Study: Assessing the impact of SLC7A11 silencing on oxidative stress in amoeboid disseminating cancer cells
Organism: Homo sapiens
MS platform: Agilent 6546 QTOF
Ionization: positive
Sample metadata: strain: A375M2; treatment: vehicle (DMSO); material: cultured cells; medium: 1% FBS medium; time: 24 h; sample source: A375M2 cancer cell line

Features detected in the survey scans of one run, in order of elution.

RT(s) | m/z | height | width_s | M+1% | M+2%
566 | 239.965 | 6.0e3 | 8 | - | -
567 | 351.089 | 2.1e4 | 5 | - | -
567 | 521.035 | 1.6e4 | 6 | - | -
567 | 345.075 | 1.4e4 | 6 | - | -
567 | 513.804 | 1.2e4 | 6 | 62 | -
567 | 729.410 | 7.5e3 | 6 | - | -
567 | 578.363 | 6.5e3 | 22 | - | -
567 | 739.186 | 5.8e3 | 9 | - | -
567 | 932.084 | 5.6e3 | 19 | 42 | -
567 | 696.996 | 5.5e3 | 5 | - | -
567 | 558.985 | 5.4e3 | 16 | - | -
567 | 954.061 | 5.3e3 | 8 | - | -
568 | 119.048 | 2.8e4 | 6 | - | -
568 | 372.119 | 2.7e4 | 6 | 19 | -
568 | 635.226 | 2.5e4 | 4 | 38 | -
568 | 120.043 | 2.1e4 | 6 | 14 | -
568 | 147.043 | 1.4e4 | 6 | - | -
568 | 165.062 | 1.2e4 | 6 | - | -
568 | 251.100 | 1.1e4 | 6 | - | -
568 | 105.043 | 1.0e4 | 6 | - | -
568 | 106.064 | 9.8e3 | 6 | - | -
568 | 118.064 | 9.7e3 | 6 | - | -
568 | 108.055 | 9.1e3 | 6 | - | -
568 | 146.059 | 8.6e3 | 7 | - | -
568 | 279.131 | 7.6e3 | 6 | - | -
568 | 590.208 | 7.6e3 | 24 | - | -
568 | 322.134 | 7.5e3 | 5 | - | -
568 | 162.090 | 6.5e3 | 6 | - | -
568 | 796.980 | 5.9e3 | 11 | 84 | -
569 | 696.532 | 1.5e4 | 6 | 36 | -
569 | 902.247 | 1.2e4 | 5 | 56 | -
569 | 545.228 | 6.7e3 | 4 | - | -
569 | 121.063 | 6.4e3 | 6 | - | -
569 | 932.073 | 5.9e3 | 11 | 40 | -
570 | 756.116 | 1.7e4 | 18 | 47 | -
570 | 287.095 | 1.2e4 | 5 | - | -
570 | 1351.241 | 7.4e3 | 16 | - | -
570 | 1175.280 | 6.7e3 | 15 | 54 | -
570 | 114.025 | 5.5e3 | 15 | - | -
570 | 596.629 | 5.5e3 | 17 | - | -
571 | 155.116 | 2.6e4 | 6 | - | -
571 | 169.132 | 2.2e4 | 6 | - | -
571 | 143.080 | 1.8e4 | 8 | - | -
571 | 215.137 | 1.1e4 | 8 | - | -
571 | 141.064 | 1.1e4 | 6 | - | -
571 | 643.411 | 1.1e4 | 9 | 46 | -
571 | 504.202 | 1.0e4 | 6 | - | -
571 | 124.074 | 1.0e4 | 6 | - | -
571 | 500.267 | 9.9e3 | 6 | - | -
571 | 281.078 | 8.6e3 | 5 | - | -
571 | 291.082 | 6.8e3 | 5 | - | -
571 | 457.042 | 6.5e3 | 5 | - | -
571 | 432.276 | 6.4e3 | 6 | - | -
571 | 838.253 | 6.3e3 | 4 | - | -
571 | 453.205 | 6.1e3 | 6 | - | -
571 | 214.926 | 5.9e3 | 6 | - | -
571 | 759.419 | 5.6e3 | 8 | - | -
571 | 101.070 | 5.4e3 | 7 | - | -
572 | 198.139 | 3.1e4 | 6 | - | -
572 | 1155.304 | 1.8e4 | 12 | 34 | 19
572 | 298.137 | 1.3e4 | 6 | - | -
572 | 155.080 | 8.9e3 | 7 | - | -
572 | 521.653 | 8.4e3 | 16 | 118 | -
572 | 748.357 | 7.9e3 | 15 | - | -
573 | 438.267 | 2.9e4 | 6 | 30 | -
573 | 227.100 | 2.8e4 | 7 | - | -
573 | 247.108 | 1.8e4 | 5 | - | -
573 | 781.975 | 1.6e4 | 12 | 108 | -
573 | 110.059 | 1.3e4 | 11 | - | -
573 | 558.461 | 9.3e3 | 11 | - | -
573 | 313.082 | 9.1e3 | 13 | - | -
573 | 567.359 | 8.7e3 | 5 | - | -
573 | 139.085 | 8.6e3 | 6 | - | -
573 | 199.106 | 7.1e3 | 7 | - | -
573 | 612.100 | 6.5e3 | 15 | - | -
573 | 1562.943 | 5.8e3 | 9 | 84 | -
573 | 1351.262 | 5.5e3 | 9 | - | -
574 | 773.093 | 2.1e4 | 17 | - | -
574 | 246.168 | 1.8e4 | 6 | - | -
574 | 202.051 | 1.6e4 | 8 | - | -
574 | 130.049 | 1.3e4 | 12 | - | -
574 | 559.146 | 9.7e3 | 13 | - | -
574 | 337.025 | 7.9e3 | 5 | - | -
574 | 1335.279 | 6.5e3 | 15 | 60 | 46
574 | 558.526 | 6.1e3 | 12 | 69 | -
574 | 108.043 | 5.8e3 | 14 | - | -
575 | 128.069 | 2.8e4 | 13 | - | -
575 | 113.004 | 2.3e4 | 11 | - | -
575 | 169.095 | 2.3e4 | 7 | - | -
575 | 655.392 | 1.8e4 | 13 | 76 | -
575 | 583.390 | 1.7e4 | 7 | 44 | -
575 | 540.171 | 1.6e4 | 12 | 36 | -
575 | 156.064 | 1.3e4 | 13 | - | -
575 | 186.056 | 9.2e3 | 13 | - | -
575 | 1291.318 | 8.2e3 | 11 | 62 | 36
575 | 437.264 | 7.2e3 | 12 | 77 | -
575 | 1335.264 | 6.2e3 | 9 | - | -
575 | 558.515 | 5.7e3 | 6 | 69 | -
576 | 1329.265 | 3.1e4 | 13 | 60 | 33
576 | 416.108 | 3.1e4 | 12 | 23 | -
576 | 560.229 | 2.9e4 | 11 | - | -
576 | 611.480 | 1.6e4 | 5 | - | -
576 | 1159.316 | 1.3e4 | 15 | 63 | 35
576 | 1672.529 | 1.3e4 | 9 | 110 | 55
576 | 290.579 | 1.2e4 | 17 | - | -
576 | 577.154 | 1.2e4 | 11 | 58 | -
576 | 326.075 | 1.1e4 | 11 | - | -
576 | 364.144 | 1.0e4 | 6 | - | -
576 | 239.083 | 9.9e3 | 13 | - | -
576 | 437.144 | 8.4e3 | 12 | - | -
576 | 142.031 | 8.4e3 | 15 | - | -
576 | 197.987 | 7.7e3 | 16 | - | -
576 | 170.116 | 7.4e3 | 9 | - | -
576 | 1156.304 | 7.4e3 | 11 | - | -
576 | 262.576 | 7.3e3 | 16 | - | -
576 | 558.553 | 7.1e3 | 8 | 55 | -
576 | 342.163 | 7.1e3 | 5 | - | -
576 | 340.256 | 7.1e3 | 8 | - | -
576 | 558.491 | 6.6e3 | 11 | - | -
576 | 1694.505 | 6.5e3 | 9 | 86 | 62
576 | 1040.578 | 6.0e3 | 6 | 54 | -
576 | 848.265 | 5.9e3 | 5 | - | -
577 | 1279.767 | 2.7e4 | 7 | 66 | 29
577 | 243.168 | 2.7e4 | 9 | 13 | -
577 | 289.173 | 2.6e4 | 9 | 19 | -
577 | 446.234 | 2.3e4 | 5 | 20 | -
577 | 216.121 | 2.2e4 | 10 | - | -
577 | 261.088 | 1.8e4 | 8 | - | -
577 | 358.104 | 1.7e4 | 14 | - | -
577 | 275.565 | 1.5e4 | 16 | 27 | -
577 | 1313.296 | 1.2e4 | 13 | 64 | 45
577 | 669.484 | 1.2e4 | 5 | 46 | -
577 | 410.095 | 1.1e4 | 11 | - | -
577 | 774.090 | 1.1e4 | 16 | 26 | 36
577 | 523.142 | 1.0e4 | 11 | 44 | -
577 | 438.090 | 9.3e3 | 10 | - | -
577 | 184.041 | 7.6e3 | 13 | - | -
577 | 277.077 | 6.9e3 | 8 | - | -
577 | 1505.226 | 6.8e3 | 13 | - | -
578 | 480.277 | 2.0e4 | 5 | 34 | -
578 | 411.220 | 1.9e4 | 5 | 36 | -
578 | 427.261 | 1.8e4 | 6 | 80 | -
578 | 286.083 | 6.6e3 | 9 | - | -
578 | 617.228 | 6.2e3 | 8 | - | -
579 | 948.052 | 1.5e4 | 19 | 32 | -
579 | 311.064 | 1.4e4 | 7 | - | -
579 | 147.090 | 1.0e4 | 7 | - | -
579 | 758.105 | 9.3e3 | 16 | - | -
579 | 213.534 | 8.1e3 | 15 | 41 | -
579 | 1367.210 | 6.6e3 | 15 | 91 | -
579 | 209.126 | 6.4e3 | 6 | - | -
579 | 247.054 | 5.9e3 | 13 | - | -
579 | 386.549 | 5.9e3 | 16 | - | -
579 | 284.571 | 5.7e3 | 15 | - | -
579 | 1352.242 | 5.5e3 | 15 | - | -
580 | 341.075 | 3.0e4 | 6 | 16 | -
580 | 451.211 | 1.2e4 | 6 | 43 | -
580 | 283.070 | 1.1e4 | 6 | - | -
580 | 350.203 | 1.0e4 | 7 | 39 | -
580 | 532.196 | 7.5e3 | 5 | - | -
580 | 250.152 | 7.2e3 | 7 | - | -
581 | 213.071 | 1.9e4 | 5 | - | -
581 | 794.069 | 1.7e4 | 10 | 42 | 18
581 | 405.522 | 1.4e4 | 20 | 37 | -
581 | 778.105 | 1.3e4 | 20 | 46 | -
581 | 810.036 | 1.2e4 | 19 | 43 | -
581 | 985.998 | 7.5e3 | 20 | - | -
581 | 171.111 | 5.6e3 | 7 | - | -
582 | 490.260 | 1.3e4 | 6 | - | -
582 | 360.235 | 1.2e4 | 7 | - | -
582 | 618.110 | 9.8e3 | 10 | 31 | -
582 | 118.121 | 7.7e3 | 5 | - | -
582 | 970.029 | 7.5e3 | 10 | - | -
582 | 624.126 | 7.5e3 | 8 | - | -
582 | 800.087 | 7.0e3 | 7 | - | -
582 | 317.541 | 6.9e3 | 10 | - | -
583 | 251.100 | 3.3e4 | 7 | 20 | -
583 | 326.114 | 1.3e4 | 8 | 28 | -
583 | 476.303 | 9.6e3 | 6 | - | -
583 | 218.938 | 8.6e3 | 27 | - | -
583 | 372.216 | 8.5e3 | 6 | - | -
583 | 765.407 | 8.4e3 | 5 | 44 | -
583 | 816.052 | 6.6e3 | 8 | - | -
583 | 253.115 | 6.1e3 | 7 | - | -
584 | 521.303 | 3.3e4 | 5 | 33 | -
584 | 433.202 | 1.0e4 | 5 | - | -
584 | 662.399 | 5.7e3 | 9 | 91 | -
585 | 196.915 | 9.7e3 | 8 | - | -
585 | 246.932 | 7.0e3 | 68 | - | -
585 | 514.806 | 6.0e3 | 9 | - | -
586 | 513.805 | 2.5e4 | 9 | 68 | -
586 | 214.926 | 1.2e4 | 7 | - | -
586 | 218.909 | 5.6e3 | 40 | - | -
587 | 1026.602 | 2.5e4 | 9 | 62 | 22
587 | 501.161 | 1.1e4 | 12 | 34 | -
587 | 402.209 | 9.7e3 | 6 | - | -
587 | 356.142 | 8.3e3 | 5 | - | -
587 | 560.251 | 7.2e3 | 6 | 37 | -
587 | 252.863 | 6.7e3 | 62 | - | -
587 | 583.390 | 6.3e3 | 5 | - | -
